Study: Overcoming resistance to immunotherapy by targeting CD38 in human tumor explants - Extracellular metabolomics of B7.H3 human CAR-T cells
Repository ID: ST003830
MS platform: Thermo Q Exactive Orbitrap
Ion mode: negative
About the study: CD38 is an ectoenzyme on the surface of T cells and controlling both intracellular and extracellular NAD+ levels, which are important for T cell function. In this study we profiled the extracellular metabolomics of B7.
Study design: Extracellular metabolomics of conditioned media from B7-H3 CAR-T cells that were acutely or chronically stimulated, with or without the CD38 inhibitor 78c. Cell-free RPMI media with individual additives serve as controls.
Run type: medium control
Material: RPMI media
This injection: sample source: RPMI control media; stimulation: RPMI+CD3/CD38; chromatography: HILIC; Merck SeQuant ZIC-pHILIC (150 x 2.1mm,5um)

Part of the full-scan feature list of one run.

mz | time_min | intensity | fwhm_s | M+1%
302.051 | 7.11 | 1.5e6 | 6 | -
188.092 | 7.11 | 1.1e6 | 10 | -
270.046 | 7.11 | 8.4e5 | 9 | -
307.066 | 7.11 | 4.4e5 | 16 | -
278.124 | 7.13 | 2.5e6 | 10 | -
227.960 | 7.13 | 1.6e6 | 6 | -
163.024 | 7.13 | 1.0e6 | 8 | -
117.019 | 7.13 | 8.4e5 | 8 | -
230.103 | 7.13 | 8.3e5 | 7 | -
468.103 | 7.13 | 7.4e5 | 6 | -
317.044 | 7.13 | 6.5e5 | 5 | -
362.018 | 7.13 | 5.8e5 | 6 | -
339.068 | 7.13 | 4.9e5 | 9 | -
365.135 | 7.13 | 3.4e5 | 14 | -
144.030 | 7.15 | 2.1e6 | 7 | -
291.035 | 7.15 | 2.0e6 | 9 | 17
439.089 | 7.15 | 1.9e6 | 7 | -
146.045 | 7.15 | 1.9e6 | 8 | -
319.047 | 7.15 | 1.6e6 | 5 | -
469.100 | 7.15 | 1.5e6 | 6 | 32
226.083 | 7.15 | 1.4e6 | 7 | -
295.033 | 7.15 | 1.4e6 | 7 | -
210.038 | 7.15 | 1.2e6 | 8 | -
126.019 | 7.15 | 1.1e6 | 9 | -
324.033 | 7.15 | 1.0e6 | 8 | -
127.004 | 7.15 | 9.7e5 | 20 | -
275.057 | 7.15 | 9.5e5 | 5 | -
131.009 | 7.15 | 9.1e5 | 5 | -
302.000 | 7.15 | 8.9e5 | 6 | -
196.061 | 7.15 | 8.5e5 | 9 | -
251.003 | 7.15 | 8.4e5 | 3 | -
246.061 | 7.15 | 8.2e5 | 11 | -
228.087 | 7.15 | 7.6e5 | 7 | -
177.040 | 7.15 | 7.6e5 | 8 | -
248.077 | 7.15 | 7.3e5 | 7 | -
292.082 | 7.15 | 7.1e5 | 8 | -
85.029 | 7.15 | 6.7e5 | 6 | -
186.017 | 7.15 | 6.1e5 | 5 | -
201.113 | 7.15 | 6.0e5 | 7 | -
156.030 | 7.15 | 5.9e5 | 7 | -
377.072 | 7.15 | 5.2e5 | 10 | -
339.122 | 7.15 | 5.2e5 | 9 | -
149.994 | 7.15 | 4.7e5 | 10 | -
169.086 | 7.15 | 4.5e5 | 8 | -
342.043 | 7.15 | 3.1e5 | 11 | -
227.201 | 7.15 | 2.9e5 | 14 | -
199.037 | 7.17 | 2.6e6 | 7 | -
168.077 | 7.17 | 1.9e6 | 10 | -
193.035 | 7.17 | 1.3e6 | 7 | -
140.986 | 7.17 | 1.3e6 | 5 | -
83.014 | 7.17 | 1.1e6 | 7 | -
214.035 | 7.17 | 8.3e5 | 6 | -
73.029 | 7.17 | 7.1e5 | 7 | -
247.063 | 7.17 | 6.0e5 | 5 | -
163.061 | 7.17 | 5.5e5 | 7 | -
221.066 | 7.17 | 5.2e5 | 8 | -
317.068 | 7.17 | 5.1e5 | 5 | -
369.007 | 7.17 | 4.9e5 | 7 | -
303.053 | 7.17 | 4.9e5 | 8 | -
199.097 | 7.17 | 4.8e5 | 9 | -
293.113 | 7.17 | 4.6e5 | 8 | -
291.052 | 7.17 | 3.7e5 | 6 | -
228.986 | 7.17 | 3.3e5 | 13 | -
391.068 | 7.17 | 3.2e5 | 7 | -
489.817 | 7.17 | 3.0e5 | 6 | -
365.036 | 7.19 | 2.4e6 | 8 | -
201.040 | 7.19 | 2.3e6 | 8 | -
176.002 | 7.19 | 2.0e6 | 7 | -
259.129 | 7.19 | 1.8e6 | 8 | -
203.036 | 7.19 | 1.7e6 | 6 | -
335.061 | 7.19 | 1.6e6 | 14 | -
139.998 | 7.19 | 1.4e6 | 7 | -
71.014 | 7.19 | 1.4e6 | 8 | -
128.044 | 7.19 | 1.3e6 | 9 | -
155.001 | 7.19 | 1.2e6 | 11 | -
142.998 | 7.19 | 1.2e6 | 17 | -
329.051 | 7.19 | 1.1e6 | 9 | -
215.067 | 7.19 | 1.1e6 | 9 | -
198.040 | 7.19 | 8.4e5 | 6 | -
191.030 | 7.19 | 8.2e5 | 11 | -
330.063 | 7.19 | 8.2e5 | 9 | -
274.056 | 7.19 | 7.8e5 | 9 | -
98.024 | 7.19 | 7.2e5 | 29 | -
331.067 | 7.19 | 6.9e5 | 14 | -
285.024 | 7.19 | 6.7e5 | 7 | -
149.045 | 7.19 | 6.6e5 | 11 | -
172.025 | 7.19 | 6.2e5 | 9 | -
273.042 | 7.19 | 6.0e5 | 5 | -
169.014 | 7.19 | 5.8e5 | 8 | -
417.067 | 7.19 | 5.7e5 | 9 | -
363.037 | 7.19 | 5.7e5 | 3 | -
347.042 | 7.19 | 5.1e5 | 6 | -
273.061 | 7.19 | 5.0e5 | 9 | -
207.050 | 7.19 | 4.5e5 | 10 | -
321.063 | 7.19 | 4.1e5 | 7 | -
235.045 | 7.19 | 4.0e5 | 7 | -
243.050 | 7.19 | 3.8e5 | 9 | -
257.010 | 7.19 | 3.7e5 | 5 | -
329.067 | 7.19 | 3.6e5 | 6 | -
82.030 | 7.19 | 2.9e5 | 10 | -
277.056 | 7.21 | 2.0e6 | 9 | -
180.033 | 7.21 | 1.4e6 | 8 | -
199.024 | 7.21 | 1.4e6 | 13 | -
158.014 | 7.21 | 1.1e6 | 5 | -
317.018 | 7.21 | 1.0e6 | 6 | -
289.056 | 7.21 | 9.0e5 | 14 | -
231.031 | 7.21 | 8.4e5 | 5 | -
333.091 | 7.21 | 7.6e5 | 10 | -
203.019 | 7.21 | 6.2e5 | 8 | -
290.945 | 7.21 | 4.7e5 | 6 | -
212.017 | 7.21 | 4.6e5 | 10 | -
211.024 | 7.21 | 4.3e5 | 7 | -
389.053 | 7.21 | 3.5e5 | 5 | -
273.024 | 7.21 | 3.4e5 | 6 | -
223.045 | 7.21 | 3.4e5 | 9 | -
349.041 | 7.21 | 2.4e5 | 7 | -
283.118 | 7.23 | 1.1e6 | 14 | 17
146.966 | 7.23 | 9.2e5 | 7 | -
117.068 | 7.23 | 8.1e5 | 10 | -
186.077 | 7.23 | 7.8e5 | 13 | -
165.991 | 7.23 | 6.6e5 | 13 | -
381.030 | 7.23 | 2.9e5 | 10 | -
162.056 | 7.23 | 2.6e5 | 75 | -
116.076 | 7.25 | 1.3e6 | 9 | -
116.067 | 7.25 | 1.1e6 | 9 | -
241.035 | 7.25 | 3.1e5 | 31 | -
200.020 | 7.25 | 3.1e5 | 7 | -
171.041 | 7.25 | 2.9e5 | 9 | -
197.045 | 7.25 | 2.4e5 | 10 | -
120.069 | 7.27 | 2.3e6 | 5 | -
159.066 | 7.27 | 1.9e6 | 10 | -
205.035 | 7.27 | 4.8e5 | 10 | -
427.133 | 7.27 | 3.2e5 | 9 | -
254.015 | 7.29 | 1.3e6 | 13 | -
236.004 | 7.29 | 4.4e5 | 10 | -
339.104 | 7.29 | 3.9e5 | 10 | -
116.077 | 7.29 | 3.8e5 | 7 | -
173.056 | 7.29 | 3.2e5 | 10 | -
304.067 | 7.31 | 1.2e6 | 13 | -
214.021 | 7.31 | 1.2e6 | 8 | -
245.030 | 7.31 | 1.0e6 | 14 | -
229.035 | 7.31 | 6.7e5 | 14 | -
152.023 | 7.31 | 5.3e5 | 9 | -
114.051 | 7.31 | 4.8e5 | 7 | -
371.094 | 7.31 | 2.6e5 | 10 | -
161.009 | 7.32 | 1.8e6 | 10 | 6
170.996 | 7.32 | 1.6e6 | 8 | -
99.008 | 7.32 | 1.0e6 | 28 | -
108.020 | 7.32 | 3.5e5 | 11 | -
280.068 | 7.32 | 2.3e5 | 6 | -
319.067 | 7.34 | 1.1e6 | 14 | 9
263.040 | 7.34 | 9.4e5 | 21 | -
203.056 | 7.34 | 4.2e5 | 18 | -
244.046 | 7.34 | 4.0e5 | 17 | -
145.050 | 7.34 | 3.7e5 | 13 | -
278.938 | 7.34 | 3.6e5 | 7 | -
116.035 | 7.34 | 3.3e5 | 9 | -
187.097 | 7.34 | 3.1e5 | 14 | -
80.012 | 7.34 | 3.0e5 | 73 | -
266.029 | 7.34 | 2.5e5 | 7 | -
208.059 | 7.34 | 2.4e5 | 9 | -
308.098 | 7.34 | 2.4e5 | 14 | -
148.043 | 7.36 | 1.0e6 | 32 | -
100.985 | 7.36 | 9.4e5 | 75 | -
156.077 | 7.36 | 4.7e5 | 12 | -
239.140 | 7.36 | 3.0e5 | 38 | -
190.009 | 7.36 | 2.8e5 | 12 | -
177.999 | 7.36 | 2.7e5 | 8 | -
117.075 | 7.38 | 2.5e6 | 7 | -
172.957 | 7.38 | 2.5e6 | 44 | -
232.924 | 7.38 | 1.2e6 | 5 | -
154.947 | 7.38 | 1.1e6 | 5 | -
370.868 | 7.38 | 4.5e5 | 9 | -
192.048 | 7.38 | 4.3e5 | 10 | -
215.837 | 7.38 | 4.0e5 | 10 | -
292.891 | 7.38 | 3.4e5 | 20 | -
310.901 | 7.38 | 3.2e5 | 20 | -
212.004 | 7.38 | 2.7e5 | 8 | -
316.739 | 7.38 | 2.3e5 | 7 | -
114.052 | 7.40 | 5.5e5 | 8 | -
115.053 | 7.40 | 4.2e5 | 14 | -
318.932 | 7.40 | 2.7e5 | 9 | -
293.996 | 7.42 | 1.4e6 | 12 | -
391.032 | 7.42 | 7.9e5 | 9 | 15
251.003 | 7.42 | 3.5e5 | 14 | -
371.974 | 7.44 | 8.0e5 | 13 | -
391.088 | 7.44 | 4.5e5 | 21 | 23
361.077 | 7.44 | 4.0e5 | 26 | -
294.179 | 7.44 | 2.8e5 | 79 | -
228.051 | 7.46 | 2.6e6 | 13 | 9
166.054 | 7.46 | 1.6e6 | 74 | -
232.924 | 7.46 | 9.2e5 | 5 | -
182.045 | 7.46 | 3.3e5 | 17 | -
351.074 | 7.48 | 1.6e6 | 12 | 15
350.077 | 7.48 | 3.9e5 | 12 | -
390.981 | 7.48 | 3.5e5 | 17 | -
460.077 | 7.48 | 2.3e5 | 12 | -
461.074 | 7.50 | 9.0e5 | 15 | 21
359.061 | 7.50 | 6.6e5 | 28 | -
255.062 | 7.52 | 5.7e5 | 15 | -
